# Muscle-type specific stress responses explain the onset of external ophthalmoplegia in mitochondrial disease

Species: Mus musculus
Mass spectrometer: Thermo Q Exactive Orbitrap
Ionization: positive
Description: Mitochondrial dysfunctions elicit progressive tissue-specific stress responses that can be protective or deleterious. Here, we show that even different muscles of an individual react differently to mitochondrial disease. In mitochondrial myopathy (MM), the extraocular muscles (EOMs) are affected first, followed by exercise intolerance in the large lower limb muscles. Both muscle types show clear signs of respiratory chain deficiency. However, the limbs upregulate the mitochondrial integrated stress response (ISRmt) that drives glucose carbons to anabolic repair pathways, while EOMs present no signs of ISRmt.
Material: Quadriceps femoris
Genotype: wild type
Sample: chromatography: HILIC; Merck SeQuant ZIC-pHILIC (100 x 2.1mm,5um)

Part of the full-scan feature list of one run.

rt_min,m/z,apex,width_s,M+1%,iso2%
3.91,187.108,2.5e5,12,-,-
3.91,196.094,2.4e5,9,-,-
3.91,139.075,2.2e5,11,-,-
3.91,70.065,1.8e5,13,-,-
3.91,221.055,1.5e5,11,-,-
3.91,229.983,1.3e5,13,-,-
3.91,243.037,1.3e5,7,-,-
3.93,340.882,1.9e6,34,4,-
3.93,266.139,1.2e6,11,17,-
3.93,151.061,4.5e5,8,-,-
3.93,402.358,4.1e5,30,-,-
3.93,252.109,3.7e5,9,-,-
3.93,486.865,2.7e5,35,-,-
3.93,164.038,2.6e5,7,-,-
3.93,358.892,2.4e5,20,-,-
3.93,143.082,2.2e5,14,-,-
3.93,157.086,1.7e5,13,-,-
3.93,208.001,1.7e5,9,-,-
3.93,180.088,1.5e5,8,-,-
3.93,183.102,1.4e5,74,-,-
3.93,98.060,1.4e5,14,-,-
3.93,306.975,1.4e5,7,-,-
3.93,266.983,1.4e5,9,-,-
3.95,195.124,1.2e6,11,12,-
3.95,142.086,1.1e6,9,8,-
3.95,118.123,7.4e5,9,-,-
3.95,129.078,7.2e5,12,7,-
3.95,402.882,6.8e5,34,-,-
3.95,178.107,6.1e5,9,-,-
3.95,121.051,5.8e5,8,-,-
3.95,222.113,4.4e5,81,-,-
3.95,296.169,4.2e5,12,-,-
3.95,380.875,4.2e5,41,-,-
3.95,201.011,3.6e5,11,-,-
3.95,170.081,3.1e5,9,-,-
3.95,212.033,1.9e5,25,-,-
3.95,170.950,1.6e5,11,-,-
3.97,169.061,2.5e6,12,8,-
3.97,160.097,6.7e5,12,-,-
3.97,130.958,3.9e5,69,-,-
3.97,214.155,2.4e5,12,-,-
3.97,186.032,1.4e5,8,-,-
3.99,318.900,1.6e6,76,6,-
3.99,275.914,1.8e5,21,-,-
4.01,74.096,2.9e6,18,-,-
4.01,380.900,1.0e6,37,-,-
4.01,353.352,3.2e5,27,32,-
4.01,172.116,2.8e5,53,-,-
4.01,203.035,2.1e5,11,-,-
4.01,158.081,2.1e5,23,-,-
4.01,384.295,1.7e5,20,-,-
4.01,349.223,1.5e5,15,-,-
4.01,117.055,1.5e5,11,-,-
4.01,71.049,1.5e5,12,-,-
4.02,162.058,9.6e5,12,-,-
4.02,181.053,5.9e5,9,-,-
4.02,526.883,5.0e5,42,-,-
4.02,132.077,2.8e5,69,-,-
4.02,56.013,1.9e5,12,-,-
4.02,304.300,1.8e5,15,-,-
4.02,212.103,1.8e5,23,-,-
4.02,296.052,1.4e5,19,-,-
4.02,67.029,1.3e5,22,-,-
4.04,206.081,1.9e5,13,-,-
4.06,69.045,2.2e6,11,-,-
4.06,169.980,1.4e5,25,-,-
4.08,106.972,2.7e6,57,-,-
4.08,104.071,2.3e6,34,4,-
4.08,128.949,4.8e5,20,-,-
4.08,102.055,3.4e5,7,-,-
4.08,113.071,3.2e5,9,-,-
4.08,329.005,1.5e5,25,-,-
4.08,379.010,1.4e5,11,-,-
4.10,85.028,2.9e5,8,-,-
4.10,232.170,2.6e5,12,-,-
4.10,232.062,1.4e5,14,-,-
4.12,74.097,2.7e6,4,-,-
4.12,273.046,9.2e5,11,8,-
4.12,232.164,6.0e5,13,-,-
4.14,190.107,5.5e5,81,-,-
4.14,313.038,4.1e5,9,-,-
4.14,217.118,2.7e5,20,-,-
4.14,246.145,2.2e5,23,-,-
4.14,254.136,2.0e5,13,-,-
4.14,441.010,1.5e5,7,-,-
4.14,209.154,1.5e5,26,-,-
4.14,357.028,1.3e5,7,-,-
4.16,179.093,6.2e5,14,-,-
4.16,148.043,6.0e5,13,-,-
4.16,173.081,5.7e5,12,-,-
4.16,85.028,3.6e5,5,-,-
4.16,233.152,3.4e5,13,-,-
4.16,172.097,2.9e5,22,-,-
4.16,429.196,1.3e5,22,-,-
4.18,156.949,2.0e5,9,-,-
4.18,126.078,1.6e5,18,-,-
4.18,148.982,1.4e5,13,-,-
4.20,303.137,1.6e5,16,-,-
4.24,401.114,1.4e6,19,18,6
4.24,423.096,5.7e5,18,17,-
4.26,122.081,1.0e6,9,-,-
4.26,74.060,5.2e5,30,-,-
4.26,134.060,4.6e5,13,-,-
4.26,110.060,4.5e5,11,-,-
4.26,130.159,2.7e5,77,-,-
4.26,311.127,2.6e5,15,-,-
4.26,445.078,2.4e5,18,-,-
4.26,257.981,2.3e5,14,-,-
4.26,75.055,2.0e5,16,-,-
4.26,89.071,1.7e5,20,-,-
4.26,230.085,1.4e5,14,-,-
4.28,151.116,3.2e5,23,-,-
4.30,220.127,3.2e5,13,-,-
4.30,265.085,2.5e5,18,-,-
4.30,261.121,2.2e5,54,-,-
4.30,185.100,1.9e5,15,-,-
4.30,416.212,1.6e5,25,-,-
4.30,454.028,1.4e5,15,-,-
4.32,139.131,6.0e5,41,-,-
4.32,100.039,6.0e5,12,-,-
4.32,117.066,5.3e5,12,-,-
4.32,210.043,2.2e5,15,-,-
4.32,432.046,1.4e5,19,-,-
4.34,221.116,2.8e5,14,-,-
4.34,246.115,2.0e5,15,-,-
4.34,72.044,1.5e5,16,-,-
4.34,392.028,1.3e5,20,-,-
4.36,264.082,2.6e6,15,-,-
4.36,213.011,2.2e6,16,8,-
4.36,160.133,2.0e6,14,8,-
4.36,230.139,1.1e6,15,-,-
4.36,304.074,9.8e5,16,11,-
4.36,296.993,8.1e5,16,10,-
4.36,139.048,5.6e5,11,-,-
4.36,196.064,5.6e5,14,9,-
4.36,144.982,5.1e5,75,-,-
4.36,370.046,4.4e5,16,-,-
4.36,286.064,3.6e5,15,-,-
4.36,380.976,2.8e5,14,-,-
4.36,376.223,2.4e5,21,-,-
4.36,186.113,2.2e5,19,-,-
4.36,198.185,1.9e5,73,-,-
4.36,218.046,1.9e5,12,-,-
4.36,402.958,1.8e5,22,-,-
4.36,240.028,1.6e5,15,-,-
4.36,254.007,1.6e5,14,-,-
4.36,333.109,1.4e5,19,-,-
4.36,219.072,1.4e5,26,-,-
4.36,461.210,1.4e5,11,-,-
4.36,358.968,1.3e5,16,-,-
4.38,184.097,2.0e6,15,-,-
4.38,234.077,1.4e6,47,-,-
4.38,134.027,1.1e6,15,-,-
4.38,231.022,1.1e6,16,14,-
4.38,318.975,4.9e5,18,-,-
4.38,175.108,4.2e5,16,-,-
4.38,311.169,2.6e5,15,-,-
4.38,146.980,2.4e5,75,-,-
4.38,169.047,2.0e5,15,-,-
4.38,326.056,1.7e5,13,-,-
4.38,464.958,1.5e5,14,-,-
4.38,179.118,1.3e5,16,-,-
4.39,336.986,2.2e5,19,-,-
4.41,191.029,7.8e5,14,8,-
4.41,253.004,5.7e5,16,-,-
4.41,222.122,5.4e5,16,-,-
4.41,156.999,2.8e5,9,-,-
4.41,129.055,2.7e5,18,-,-
4.41,358.994,2.2e5,16,-,-
4.41,287.117,2.0e5,30,-,-
4.41,359.069,2.0e5,8,-,-
4.41,267.106,1.8e5,11,-,-
4.41,231.142,1.4e5,18,-,-
4.43,182.082,2.0e5,15,-,-
4.43,136.076,1.5e5,21,-,-
4.43,275.011,1.5e5,21,-,-
4.45,86.096,1.5e6,21,6,-
4.45,194.085,6.9e5,73,-,-
4.45,182.048,2.7e5,25,-,-
4.45,176.038,1.5e5,26,-,-
4.47,82.053,2.7e6,6,-,-
4.47,104.071,1.9e6,40,-,-
4.47,114.066,1.9e6,23,-,-
4.47,132.102,8.8e5,35,-,-
4.47,90.055,8.5e5,25,-,-
4.47,61.040,7.6e5,55,-,-
4.47,162.113,4.1e5,14,-,-
4.47,260.149,2.0e5,19,-,-
4.47,112.087,1.7e5,75,-,-
4.49,124.112,2.0e5,7,-,-
4.49,309.184,1.7e5,29,-,-
4.53,323.121,4.0e5,23,-,-
4.53,229.166,1.4e5,11,-,-
4.55,295.140,7.1e5,21,15,-
4.55,281.295,1.6e5,47,-,-
4.57,72.081,3.4e5,5,-,-
4.61,258.170,2.3e6,21,15,-
4.61,132.066,6.4e5,22,-,-
4.61,257.113,2.5e5,15,-,-
4.61,269.101,2.2e5,11,-,-
4.61,156.954,2.1e5,13,-,-
4.61,176.029,1.9e5,15,-,-
4.61,193.134,1.3e5,15,-,-
4.61,216.022,1.3e5,20,-,-
4.63,239.139,1.1e6,75,12,-
4.63,255.145,8.6e5,27,19,-
4.63,139.073,4.3e5,14,-,-
4.63,144.066,3.7e5,34,-,-
4.63,217.107,3.0e5,74,-,-
4.63,163.133,2.9e5,81,-,-
4.63,196.947,1.9e5,11,-,-
4.63,274.165,1.8e5,20,-,-
4.63,205.118,1.8e5,41,-,-
4.65,283.129,1.7e5,18,-,-
4.67,112.039,4.3e5,8,-,-
4.67,99.055,3.1e5,13,-,-
4.69,72.081,3.7e5,12,-,-
4.71,165.095,4.3e5,22,-,-
4.71,210.087,2.1e5,9,-,-
4.73,339.082,6.0e5,14,-,-
4.73,207.113,3.7e5,16,20,-
4.73,147.065,2.5e5,13,-,-
4.73,149.092,2.5e5,13,-,-
4.73,87.044,1.5e5,27,-,-
4.75,317.100,9.4e5,15,-,-
4.75,184.170,4.6e5,36,-,-
4.75,258.108,1.8e5,14,-,-
4.77,124.112,1.6e6,14,10,-
4.81,139.050,2.4e6,14,7,-
4.81,187.058,1.2e6,21,-,-
4.81,165.076,9.7e5,23,-,-
4.81,318.103,1.8e5,8,-,-
4.82,342.239,1.6e6,28,20,-
4.82,182.102,1.2e6,21,7,-
4.82,173.129,3.3e5,25,-,-
4.82,211.997,2.7e5,21,-,-
4.82,147.065,2.6e5,11,-,-
4.82,178.053,1.8e5,20,-,-
4.82,305.189,1.4e5,11,-,-
4.82,119.070,1.4e5,25,-,-
4.82,376.212,1.3e5,20,-,-
4.84,136.022,3.0e5,5,-,-
4.84,472.175,2.5e5,32,-,-
4.86,139.042,4.9e5,12,-,-
4.86,256.059,1.8e5,22,-,-
4.88,126.066,5.8e5,14,-,-
4.88,70.065,2.5e5,21,-,-
4.88,251.989,1.7e5,18,-,-
4.90,59.061,8.3e5,38,-,-
4.90,269.124,6.5e5,21,15,-
4.90,137.059,3.7e5,12,-,-
4.90,208.064,2.4e5,15,-,-
4.90,173.092,1.5e5,16,-,-
4.90,200.165,1.5e5,12,-,-
4.90,57.288,1.3e5,15,-,-
4.92,100.112,1.7e5,21,-,-
4.94,96.044,4.0e5,13,-,-
4.94,125.071,3.7e5,15,-,-
4.98,146.118,1.8e6,15,10,-
4.98,192.069,8.2e5,12,-,-
4.98,174.058,1.7e5,9,-,-
4.98,281.259,1.4e5,16,-,-
4.98,216.232,1.4e5,19,-,-
5.00,118.086,2.4e6,72,-,-
5.00,72.081,4.3e5,9,-,-
5.00,310.176,1.8e5,43,-,-
5.00,188.027,1.5e5,6,-,-
5.00,234.134,1.5e5,55,-,-
5.02,86.071,8.4e5,5,-,-
5.02,229.250,3.1e5,6,-,-
5.02,197.103,2.2e5,26,-,-
5.02,229.129,1.6e5,5,-,-
5.04,82.053,1.9e6,36,-,-
5.04,111.092,3.4e5,10,-,-
5.04,236.033,2.2e5,12,-,-
5.04,85.028,1.7e5,10,-,-
5.08,95.060,2.3e5,12,-,-
5.08,250.892,1.9e5,9,-,-
5.10,136.022,4.1e5,76,-,-
5.10,352.198,2.0e5,22,-,-
5.10,60.081,1.8e5,22,-,-
5.12,228.122,2.2e6,14,-,-
5.12,242.012,2.0e6,14,-,-
5.12,229.170,9.9e5,9,-,-
5.12,325.995,7.8e5,14,-,-
5.12,199.057,7.1e5,14,-,-
5.12,229.130,6.0e5,6,-,-
5.12,229.177,5.9e5,14,-,-
5.12,193.144,4.4e5,141,-,-
5.12,369.958,2.8e5,15,-,-
5.12,156.138,1.6e5,13,-,-
5.12,56.780,1.5e5,8,-,-
5.12,57.034,1.4e5,16,-,-
5.14,263.994,2.5e6,14,-,-
5.14,293.071,1.2e6,9,-,-
5.14,198.023,9.0e5,14,-,-
5.14,303.987,8.9e5,16,-,-
5.14,227.137,7.8e5,14,-,-
5.14,229.136,7.1e5,8,-,-
5.14,355.071,4.6e5,12,-,-
5.14,347.977,4.4e5,16,-,-
5.14,333.063,4.0e5,12,-,-
5.14,229.191,3.1e5,16,-,-
5.14,409.977,3.1e5,10,-,-
5.14,151.097,2.3e5,23,-,-
5.14,431.958,2.1e5,13,-,-
5.14,99.043,1.7e5,12,-,-
5.14,55.018,1.6e5,19,-,-
5.15,271.089,2.4e6,10,-,-
5.15,86.071,1.4e6,16,-,-
5.15,70.064,2.5e5,12,-,-
5.15,91.687,1.4e5,20,-,-
5.17,114.070,2.6e6,13,13,53
5.17,229.250,5.0e5,9,-,-
5.17,114.055,4.7e5,20,-,-
5.17,174.004,3.8e5,10,-,-
5.17,325.154,3.3e5,21,-,-
5.19,72.081,8.4e5,13,-,-
5.19,229.525,2.7e5,19,-,-
5.19,58.064,2.3e5,20,-,-
5.21,144.175,2.0e6,17,15,-
5.21,70.065,8.3e5,17,-,-
5.21,114.033,7.6e5,15,-,-
5.21,142.086,6.5e5,20,-,-
5.21,57.288,6.1e5,19,-,-
5.21,318.191,5.6e5,26,-,-
5.21,58.065,5.4e5,23,-,-
5.21,137.046,4.3e5,27,-,-
5.21,177.075,3.8e5,13,-,-
5.21,59.073,3.5e5,22,-,-
5.21,143.082,3.4e5,10,-,-
5.21,291.129,2.7e5,22,-,-
5.21,113.936,2.7e5,16,-,-
5.21,272.092,2.1e5,12,-,-
5.21,155.093,1.8e5,9,-,-
5.23,251.137,1.0e6,20,-,-
5.23,323.109,3.2e5,10,-,-
5.23,228.787,3.1e5,17,-,-
5.23,113.937,2.7e5,13,-,-
5.23,75.100,2.0e5,10,-,-
5.25,251.185,6.1e5,145,-,-
5.25,114.100,5.7e5,10,-,-
5.25,384.295,1.9e5,34,-,-
5.25,59.073,1.8e5,38,-,-
5.27,229.164,2.5e6,17,-,-
5.27,159.121,9.7e5,12,-,-
5.27,72.081,8.7e5,8,-,-
5.27,345.091,3.5e5,8,-,-
5.27,116.073,3.5e5,19,-,-
5.27,256.059,2.5e5,7,-,-
5.27,95.024,1.7e5,13,-,-
5.29,229.132,3.6e5,8,-,-
5.29,181.053,2.2e5,13,-,-
5.31,60.045,2.8e5,9,-,-
5.31,279.131,1.9e5,7,-,-
5.33,166.073,9.6e5,10,-,-
5.33,360.195,7.3e5,38,-,-
5.33,70.065,5.0e5,9,-,-
5.33,152.022,3.5e5,19,-,-
5.33,206.040,3.0e5,19,-,-
5.33,56.050,2.9e5,29,-,-
5.33,132.066,1.5e5,14,-,-
5.33,402.882,1.5e5,10,-,-
5.35,232.154,4.0e5,16,-,-
5.35,378.014,3.6e5,20,-,-
5.35,242.007,3.2e5,17,-,-
5.35,131.090,1.5e5,14,-,-
5.35,147.113,1.3e5,34,-,-
5.37,316.014,1.8e6,19,11,-
5.37,276.181,8.3e5,16,15,-
5.37,421.978,2.7e5,17,-,-
5.39,251.046,4.8e5,20,-,-
5.39,166.028,2.8e5,16,-,-
5.39,104.008,2.3e5,35,-,-
5.39,483.979,1.6e5,9,-,-
5.41,166.079,1.2e6,10,-,-
5.41,120.076,2.2e5,9,-,-
5.43,130.086,1.8e6,15,-,-
5.43,162.076,8.0e5,17,-,-
5.43,190.107,6.8e5,45,-,-
5.43,356.007,6.7e5,19,-,-
5.43,269.124,3.9e5,19,-,-
5.43,503.075,3.5e5,9,-,-
5.43,86.060,3.0e5,16,-,-
5.43,381.085,2.2e5,15,-,-
5.43,188.165,2.1e5,19,-,-
5.43,226.024,2.0e5,17,-,-
5.43,377.174,1.9e5,9,-,-
5.43,328.150,1.3e5,8,-,-
5.43,243.170,1.3e5,21,-,-
5.45,189.073,1.8e6,13,6,-
5.45,137.081,1.8e6,5,-,-
5.45,194.085,1.6e6,21,7,-
5.45,103.054,1.5e6,13,10,-
5.45,141.066,1.2e6,40,7,-
5.45,227.139,8.7e5,43,-,-
5.45,167.083,8.4e5,15,-,-
5.45,131.049,8.0e5,16,15,-
5.45,190.086,6.7e5,17,16,-
5.45,399.997,3.7e5,22,-,-
